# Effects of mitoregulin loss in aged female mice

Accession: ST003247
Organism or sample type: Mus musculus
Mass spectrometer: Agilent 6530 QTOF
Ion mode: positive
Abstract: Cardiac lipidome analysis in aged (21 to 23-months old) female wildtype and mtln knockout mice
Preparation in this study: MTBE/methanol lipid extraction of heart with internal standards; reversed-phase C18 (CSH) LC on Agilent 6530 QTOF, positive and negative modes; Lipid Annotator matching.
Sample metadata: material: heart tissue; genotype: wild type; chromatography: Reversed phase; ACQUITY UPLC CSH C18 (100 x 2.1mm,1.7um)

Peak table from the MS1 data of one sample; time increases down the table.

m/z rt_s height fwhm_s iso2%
430.367 277 2.8e3 6 -
384.318 277 2.5e3 6 -
525.900 277 2.1e3 7 -
217.104 278 4.7e3 35 -
767.614 278 4.0e3 4 -
537.372 278 3.4e3 6 -
556.457 278 2.4e3 9 -
460.272 278 2.2e3 13 -
384.787 278 2.0e3 4 -
637.470 279 1.7e3 5 -
526.391 279 3.7e3 6 -
526.868 279 1.7e3 36 -
615.455 280 2.0e3 4 -
721.357 281 9.5e3 6 23
225.132 281 2.0e3 47 -
772.464 281 8.9e3 5 24
744.432 281 5.5e3 4 -
395.256 281 4.3e3 5 -
798.482 281 4.1e3 5 -
565.303 281 3.1e3 5 -
133.050 281 2.6e3 4 -
720.418 281 2.4e3 4 -
737.331 281 2.4e3 6 32
593.441 281 2.3e3 5 -
245.175 282 3.9e3 4 -
444.404 282 3.7e3 8 -
115.039 282 2.0e3 5 -
735.572 282 2.0e3 3 -
402.356 282 1.9e3 5 -
436.340 283 1.7e4 5 -
256.226 283 1.4e4 5 -
501.462 283 8.9e3 4 -
272.221 283 6.0e3 4 -
361.267 283 5.4e3 8 -
254.211 283 4.5e3 4 -
769.558 283 3.3e3 4 -
113.131 283 3.3e3 6 -
278.209 283 2.7e3 5 -
452.313 283 2.5e3 6 -
571.431 283 2.1e3 6 -
362.279 283 1.7e3 6 -
249.206 283 1.6e3 4 -
478.389 284 2.1e4 6 -
492.405 284 1.3e4 6 -
429.241 284 6.4e3 6 -
149.023 284 5.4e3 5 -
803.537 284 3.5e3 3 -
466.461 284 3.0e3 4 -
464.374 284 2.3e3 5 -
516.483 284 2.3e3 6 -
397.292 284 2.0e3 11 -
494.346 284 1.6e3 7 -
756.505 284 3.8e3 4 -
279.161 284 3.2e3 6 -
549.406 284 2.2e3 4 -
356.350 284 2.0e3 30 -
674.929 284 1.9e3 9 -
549.915 284 1.7e3 4 -
514.484 285 1.4e4 4 -
338.342 285 6.4e3 9 -
293.320 285 1.7e3 4 -
340.287 286 9.4e3 5 -
679.562 286 6.1e3 5 -
416.375 286 4.6e3 6 -
783.576 286 3.9e3 5 20
430.369 286 2.7e3 4 -
259.191 286 2.5e3 5 -
527.398 286 2.5e3 6 -
490.415 286 2.1e3 4 -
555.510 286 1.8e3 4 -
458.421 287 1.9e4 4 8
388.342 287 1.6e4 4 -
472.437 287 1.1e4 4 7
409.272 287 6.1e3 6 -
782.441 287 4.5e3 4 -
768.421 287 4.4e3 4 -
408.383 287 3.6e3 6 -
377.322 287 1.8e3 6 -
698.340 288 1.2e4 4 14
324.327 288 7.9e3 5 -
434.320 288 5.9e3 6 -
449.321 288 4.5e3 7 -
867.625 288 3.9e3 6 22
703.298 288 2.2e3 4 -
261.134 289 4.3e3 33 -
505.389 289 1.7e3 4 -
384.776 289 1.7e3 10 -
317.145 290 6.1e3 23 -
368.426 290 2.8e3 6 -
665.546 290 2.2e3 5 -
427.282 290 1.9e3 21 -
405.297 291 5.5e3 11 -
354.336 291 4.4e3 6 -
588.441 291 1.9e3 4 -
593.405 291 1.8e3 5 -
460.276 291 1.7e3 27 -
728.496 291 2.5e3 5 -
211.193 291 1.9e3 24 -
239.223 292 2.9e3 23 -
570.447 292 2.3e3 4 -
